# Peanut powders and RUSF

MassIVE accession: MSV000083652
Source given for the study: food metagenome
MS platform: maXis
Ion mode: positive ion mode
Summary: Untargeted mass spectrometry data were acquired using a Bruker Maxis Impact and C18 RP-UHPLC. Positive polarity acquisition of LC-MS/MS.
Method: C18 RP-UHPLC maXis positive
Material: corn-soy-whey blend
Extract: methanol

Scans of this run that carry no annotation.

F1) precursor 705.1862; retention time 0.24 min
174.8947	2
185.0418	4
203.0526	8
365.1057	100
366.1094	12
543.1335	15
544.1397	3
705.1860	42

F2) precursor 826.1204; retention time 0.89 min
146.0603	4
188.0706	31
189.0716	3
205.0975	15
206.1005	3
249.0608	3
622.0303	100
623.0261	11

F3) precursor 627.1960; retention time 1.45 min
166.0880	6
204.0335	12
240.0558	6
305.0808	6
315.0639	6
316.0583	5
333.0760	41
334.0846	7
351.0845	59
352.0923	11
369.0872	5
498.1578	11
542.0156	13
560.0192	9
623.0283	8
624.0350	100
625.0400	19
627.1962	8

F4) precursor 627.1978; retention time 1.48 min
166.0858	7
204.0336	5
222.0452	8
315.0677	7
333.0756	45
334.0771	8
351.0880	54
352.0941	7
369.1000	4
457.9954	5
498.1613	4
542.0078	10
623.0336	9
624.0338	100
625.0383	21
627.1927	6

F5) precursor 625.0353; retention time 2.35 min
393.9707	3
475.9933	2
477.9900	4
540.0059	12
558.0175	4
622.0294	100
623.0317	18

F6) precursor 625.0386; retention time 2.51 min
393.9709	3
455.9877	2
475.9940	3
477.9901	5
540.0056	12
558.0164	4
622.0287	100
623.0314	19

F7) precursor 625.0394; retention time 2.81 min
393.9708	3
415.9717	2
455.9890	2
475.9948	3
477.9885	5
540.0063	13
541.0090	2
558.0178	4
622.0287	100
623.0318	19

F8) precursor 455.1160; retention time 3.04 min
149.0235	6
211.0185	3
267.0852	4
311.0780	10
312.0752	4
329.0832	31
330.0887	4
393.1126	9
395.1004	7
396.0983	6
453.1338	3
455.1166	100

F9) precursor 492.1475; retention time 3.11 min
129.0652	5
360.1011	12
492.1501	100

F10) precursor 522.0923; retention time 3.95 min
145.0269	4
177.0532	6
201.0055	6
204.1028	3
255.0648	51
256.0702	9
257.0688	3
274.0385	6
277.0476	100
278.0504	15
293.0087	4
311.0225	5
317.0378	3
329.0363	7
353.0345	5
365.0334	5
377.0347	3
383.0481	3
439.0989	6
455.0626	5
481.1098	59
482.1178	12

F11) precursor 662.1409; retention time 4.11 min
147.0417	11
175.0378	28
176.0433	6
177.0561	6
181.0492	37
182.0509	7
203.0318	69
204.0380	7
207.0655	63
208.0676	8
221.0405	9
229.0457	66
230.0520	13
275.0380	14
395.0561	11
413.0718	10
437.0667	10
455.0782	100
456.0826	28
481.0920	6
622.0227	7
662.1479	7

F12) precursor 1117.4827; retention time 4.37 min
86.0935	6
126.0540	23
138.0545	8
144.0643	11
167.0342	10
168.0649	8
186.0765	35
189.1227	8
197.0444	15
203.0819	10
204.0871	56
214.0708	9
274.0923	100
275.0961	12
292.1023	51
314.0831	20
316.1036	7
366.1382	14
476.1367	12
495.1830	14
640.3535	6
657.2377	11

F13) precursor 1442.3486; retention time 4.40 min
126.0540	18
138.0538	9
144.0661	11
167.0332	7
168.0649	8
179.0314	6
186.0755	26
197.0425	7
204.0863	57
205.0899	5
256.0823	5
274.0917	100
275.0941	11
292.1028	35
293.1046	7
366.1378	14
367.1443	5
478.2477	5
495.1827	24
657.2369	11
705.3724	4
948.3304	5

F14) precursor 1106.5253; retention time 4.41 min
126.0539	29
138.0555	15
144.0652	13
167.0338	19
168.0663	11
186.0754	34
189.1220	6
196.0601	8
197.0443	14
203.0833	8
204.0856	74
256.0810	10
274.0916	100
275.0950	12
292.1015	46
293.1061	8
314.0837	10
366.1328	8
476.1379	8
495.1797	13
708.0489	8
860.4566	8

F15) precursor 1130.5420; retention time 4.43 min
86.0944	9
126.0534	36
127.0574	12
144.0642	12
167.0334	28
168.0628	12
179.0330	10
186.0743	48
197.0444	12
203.0825	8
204.0869	79
205.0880	10
274.0914	100
275.0951	20
292.1010	54
314.0869	11
366.1388	17
476.1370	16
495.1799	21
496.1920	8
657.2292	12
1130.5377	17

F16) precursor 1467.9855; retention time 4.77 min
86.0955	7
133.0604	6
186.0761	6
204.0844	7
227.1031	7
246.1464	15
274.0903	8
324.1570	15
409.2489	7
411.1862	6
437.2401	17
472.2406	8
524.2781	6
569.2948	100
570.2966	21
571.2958	8
656.3257	24
657.3209	7
785.3870	5
898.4656	6
1290.1727	7
1467.9731	9

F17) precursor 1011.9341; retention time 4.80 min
86.0961	100
171.1120	61
173.0934	38
181.0959	36
189.1232	78
199.1069	94
203.0850	64
204.0867	35
216.0962	33
228.1339	47
268.1299	44
274.0987	35
290.1703	34
312.1575	38
316.1707	35
324.1562	43
329.1837	44
369.1764	33
437.2405	33
441.2317	38
540.2955	34
968.4903	36

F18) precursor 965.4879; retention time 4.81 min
86.0962	95
171.0760	61
171.1119	69
173.0912	57
189.1228	89
198.0879	51
199.1080	96
203.0846	100
227.1039	50
228.1333	44
274.0927	93
311.1724	49
316.1679	64
324.1567	53
329.1813	51
369.1781	45
701.7134	51
707.7162	62
708.0510	65
708.3787	51
798.4361	58
860.4609	51

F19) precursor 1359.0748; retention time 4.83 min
86.0971	100
169.0477	57
171.0762	48
171.1117	56
173.0915	50
189.1225	54
199.1069	69
203.0846	86
228.1319	52
247.0808	52
332.1635	56
369.1781	49
478.2503	91
512.2750	48
705.3766	52
739.3793	76
739.8870	62
798.4350	51
860.1218	62
860.4543	80
860.7936	62
1290.1892	64

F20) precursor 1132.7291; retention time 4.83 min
86.0963	65
171.1129	35
175.0895	46
199.1080	60
203.0855	100
274.0964	48
316.1686	53
329.1814	39
387.1887	38
702.0477	52
702.3869	55
707.7183	65
708.0505	63
739.3897	58
739.8828	42
769.4280	42
797.9301	48
798.4360	44
860.1208	68
860.4551	99
860.7910	61
861.1277	35

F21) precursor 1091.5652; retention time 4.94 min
141.0174	16
145.0503	7
159.0277	7
163.0591	29
203.1782	10
217.1940	12
247.2126	5
339.0905	9
365.3168	7
405.3525	18
406.3561	9
423.3642	100
424.3655	37
425.3683	6
441.3744	24
442.3740	6
555.4064	17
573.4138	19
574.4183	7
581.3863	8
599.3909	14
731.4426	7

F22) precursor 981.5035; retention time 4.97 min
86.0971	3
169.1349	1
171.0775	2
181.0982	2
198.0894	2
199.1073	4
274.0972	2
312.1893	2
316.1648	2
324.1602	2
421.3546	1
439.3665	2
507.1339	9
508.1372	3
509.2770	2
698.3582	1
708.0443	2
739.9164	1
798.4357	2
818.4123	1
886.8014	2
981.5059	100

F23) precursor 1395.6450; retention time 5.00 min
109.0283	25
127.0384	14
139.0375	3
145.0493	3
163.0597	9
169.0489	75
170.0517	6
177.0402	3
187.0614	4
211.0607	5
229.0705	31
230.0701	4
271.0780	8
289.0904	100
290.0938	11
421.3478	11
422.3555	3
439.3581	21
440.3618	5
457.3678	18
458.3706	9
615.3899	5

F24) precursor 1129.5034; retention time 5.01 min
70.0656	7
86.0952	7
102.0559	6
153.0660	5
173.0927	6
181.0991	6
198.0858	11
274.0912	12
312.1688	7
351.1707	5
439.3624	5
542.2429	5
660.8472	8
722.3771	5
739.8740	6
797.9481	6
798.4159	6
838.4235	5
922.4587	6
983.5123	5
1129.5077	100

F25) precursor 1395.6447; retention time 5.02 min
103.0393	4
109.0271	4
127.0384	14
141.0184	4
145.0478	4
163.0597	10
169.0489	26
187.0595	10
211.0590	6
229.0704	50
230.0728	4
289.0917	100
290.0945	14
421.3461	8
422.3513	3
439.3575	15
440.3623	4
457.3683	12
458.3713	5
597.3814	2
615.3893	3
616.3918	2

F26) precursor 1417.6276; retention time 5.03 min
169.0496	5
187.0591	3
229.0686	5
274.0902	3
289.0927	7
296.1936	5
300.1376	4
523.1287	6
917.4829	4
1291.7035	3
1332.6549	4
1417.6276	100

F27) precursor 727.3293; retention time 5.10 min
97.0284	9
109.0276	100
110.0315	6
127.0380	28
139.0396	12
141.0173	10
145.0499	11
163.0591	10
169.0489	95
170.0538	8
189.1646	10
211.0596	11
231.1762	9
331.1007	8
419.3266	6
425.3406	16
437.3405	25
438.3459	7
455.3529	23
456.3577	10
473.3637	16
474.3629	7

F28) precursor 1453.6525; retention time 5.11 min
109.0289	36
159.0283	7
163.0600	12
169.0492	100
170.0505	12
177.0397	5
211.0589	10
243.1730	5
271.0806	17
331.1020	57
332.1076	15
419.3289	8
425.3395	16
437.3422	40
438.3476	15
455.3525	50
456.3561	15
473.3645	30
474.3673	7
583.3207	7
613.3646	6
631.3814	6

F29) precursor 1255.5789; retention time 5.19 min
136.0741	6
169.0506	5
227.1015	13
230.1134	4
281.1226	5
289.0873	4
296.1986	4
399.1992	4
437.3356	4
475.2274	8
555.2971	5
583.3177	5
638.3530	5
917.4897	5
979.4845	5
1014.4654	4
1032.6023	6
1033.6039	7
1058.5400	4
1124.6556	4
1252.9115	6
1255.5728	100

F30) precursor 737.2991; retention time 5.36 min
85.0282	17
109.0279	59
127.0380	26
145.0494	29
169.0493	100
331.0992	15
347.0939	29
363.0600	15
423.0808	76
424.0858	21
441.0898	17
458.2247	14
461.1252	11
479.2301	59
479.7313	33
488.2342	78
488.7370	32
497.0812	99
498.0862	12
523.1261	46
539.0957	17
557.1036	27

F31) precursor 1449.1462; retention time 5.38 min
109.0281	33
127.0379	5
139.0385	5
163.0593	5
169.0491	100
170.0523	9
211.0600	9
271.0805	19
331.1024	75
332.1041	11
421.3471	14
439.3580	24
440.3616	8
457.3692	20
458.3684	7
615.3901	8
959.4990	11
997.5003	56
998.5030	31
999.5071	10
1129.5432	7
1135.5319	8

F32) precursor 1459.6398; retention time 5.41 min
109.0284	13
169.0493	54
271.0789	11
331.1013	30
421.3448	8
439.3536	10
959.4877	12
960.5087	6
1443.6558	8
1444.6375	5
1459.6406	100

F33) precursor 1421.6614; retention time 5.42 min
109.0280	34
127.0381	5
129.0542	3
139.0381	4
141.0178	3
147.0647	3
159.0280	2
163.0595	3
169.0492	100
170.0520	9
211.0610	9
271.0814	17
272.0846	3
331.1018	62
332.1062	9
421.3461	14
422.3486	4
439.3569	25
440.3596	8
457.3679	20
458.3703	6
615.3900	4

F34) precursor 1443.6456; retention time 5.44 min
109.0276	9
127.0373	3
139.0409	3
169.0493	31
170.0505	4
171.0547	2
211.0577	2
271.0848	6
331.1019	17
332.1060	4
421.3469	4
422.3452	2
439.3579	4
457.3658	3
507.1269	4
959.4943	12
960.4956	5
981.5090	4
982.5266	2
997.4972	3
1429.6160	2
1443.6406	100

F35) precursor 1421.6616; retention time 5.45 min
109.0279	38
127.0381	6
139.0390	5
141.0169	5
147.0646	4
159.0289	3
169.0492	100
170.0522	9
211.0591	9
271.0811	18
272.0833	3
331.1019	66
332.1050	10
421.3494	16
422.3486	4
439.3574	27
440.3596	9
441.3663	3
457.3678	20
458.3730	6
597.3762	3
615.3859	5

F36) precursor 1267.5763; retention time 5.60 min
109.0283	8
110.0319	2
169.0503	15
170.0545	2
211.0603	2
331.0637	2
331.1010	8
332.1055	3
421.3486	1
439.3564	4
457.3683	3
644.0028	1
805.4414	2
835.4478	2
836.4509	1
959.4946	8
960.5153	4
1267.5767	100

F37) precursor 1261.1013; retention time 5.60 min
109.0274	22
141.0157	6
169.0489	100
170.0518	8
211.0626	7
271.0811	12
331.0640	7
331.1024	32
421.3469	14
439.3570	21
440.3602	8
457.3673	21
458.3709	8
615.3960	6
644.0056	6
805.4348	17
806.4406	10
807.4451	8
959.4836	11
960.4904	8
961.5104	7
1135.5281	7

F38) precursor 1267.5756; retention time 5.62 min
169.0510	5
644.0045	3
959.5026	3
1267.5769	100

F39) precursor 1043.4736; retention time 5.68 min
347.0995	5
497.0814	5
539.0945	14
997.4683	100
998.4723	48
999.4885	17
1000.4801	4
1003.4875	60
1004.4896	46
1005.4907	22
1006.4890	5
1015.4835	10
1016.4945	5
1025.4535	5

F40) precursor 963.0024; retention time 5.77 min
85.0280	16
129.0541	32
147.0651	21
203.1783	8
423.3631	23
424.3608	9
441.3736	18
445.1319	9
481.0883	11
491.2408	20
491.7424	10
500.2444	19
500.7493	10
507.1330	100
508.1357	19
541.1064	8
720.4249	8
733.8126	9
835.4185	12
889.4678	10
889.9682	8
962.9965	9

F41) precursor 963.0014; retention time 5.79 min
85.0272	8
129.0537	19
147.0655	14
331.1037	10
415.1222	7
423.3619	18
424.3659	6
441.3756	10
445.1304	13
489.1242	7
491.2394	16
500.2411	12
507.1327	100
508.1398	13
523.1022	8
541.1130	6
645.2933	6
733.3101	10
733.8182	5
808.4531	5
835.4171	9
889.9584	5

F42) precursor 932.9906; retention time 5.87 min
85.0287	4
129.0537	8
147.0649	4
189.1642	4
301.0908	8
415.1226	7
423.3618	7
441.3708	4
459.1100	6
477.1234	100
478.1272	20
479.1209	4
481.3713	4
511.0973	5
557.7474	5
632.4008	5
632.8964	4
786.4354	9
786.9332	9
787.4300	6
787.9392	4
859.4565	4

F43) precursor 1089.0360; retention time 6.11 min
127.0369	10
299.0756	7
331.0976	9
423.3648	22
424.3626	12
445.1288	23
507.1357	100
508.1394	19
509.1341	9
963.4547	11

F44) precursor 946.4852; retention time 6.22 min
184.0742	3
299.0709	3
343.0656	3
361.0747	28
362.0758	3
423.3599	2
424.3628	2
946.4861	100

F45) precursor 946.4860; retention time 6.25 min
343.0631	6
361.0724	28
362.0769	4
437.1982	4
946.4861	100

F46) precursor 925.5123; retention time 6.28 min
127.0379	18
141.0158	6
145.0485	34
163.0569	6
163.1460	8
177.0361	7
193.1600	7
201.1628	10
203.1794	9
217.1951	9
229.1924	6
241.1959	6
365.3183	14
366.3290	6
405.3507	21
423.3639	100
424.3634	34
567.4009	6
581.3841	6
599.3826	8
922.0025	47
923.0101	12

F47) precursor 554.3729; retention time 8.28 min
128.9527	9
550.6177	9
551.6322	39
552.6365	10
554.3701	100

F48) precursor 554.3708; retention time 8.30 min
121.1021	5
128.9535	10
550.6326	9
551.6348	48
554.3693	100

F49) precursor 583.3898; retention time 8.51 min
216.0174	5
581.2698	6
581.6068	7
583.3940	100

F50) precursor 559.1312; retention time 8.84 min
128.9514	3
158.9609	4
301.2113	6
357.0667	5
559.1300	100

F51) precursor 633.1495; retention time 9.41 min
128.9561	4
158.9658	3
283.2657	5
329.2464	6
357.0662	4
362.8534	3
633.1514	100

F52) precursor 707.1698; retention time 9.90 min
184.0730	4
184.8887	4
200.9504	6
226.9549	3
373.0959	3
705.5051	3
707.1694	100

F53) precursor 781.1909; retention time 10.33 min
184.0742	4
184.8943	5
216.9241	8
226.9499	6
284.8190	4
342.7730	5
781.1896	100

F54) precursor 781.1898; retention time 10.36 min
158.9570	5
184.0742	8
184.8872	8
216.9188	7
226.9527	10
237.1088	8
284.8111	10
325.1644	5
356.0802	5
781.1911	100

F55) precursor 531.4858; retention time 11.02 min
90.9760	7
123.0410	3
158.9630	10
184.8889	1
200.9490	2
226.9515	6
529.4176	3
531.4871	100

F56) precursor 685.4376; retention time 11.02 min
107.9676	5
128.9594	6
135.0016	8
190.9232	5
200.9458	5
206.8928	6
216.9234	18
218.9205	11
226.9497	35
383.2066	6
685.4323	100

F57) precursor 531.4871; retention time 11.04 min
90.9757	8
123.0410	2
158.9634	12
193.0855	2
200.9518	4
226.9530	10
529.2646	2
529.3728	3
529.4399	2
531.4863	100

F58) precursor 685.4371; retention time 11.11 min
158.9642	13
172.9817	5
216.9201	26
218.9208	10
226.9502	30
683.4523	10
685.4366	100

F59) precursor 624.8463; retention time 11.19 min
158.9638	4
216.9231	4
226.9505	5
393.9691	3
455.9876	3
475.9934	3
477.9882	4
540.0049	13
558.0165	4
622.0297	100
623.0323	13

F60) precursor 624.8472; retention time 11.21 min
158.9648	2
216.9216	4
226.9510	6
393.9713	3
455.9871	3
475.9919	3
477.9887	5
540.0090	10
558.0172	4
622.0280	100
623.0320	16
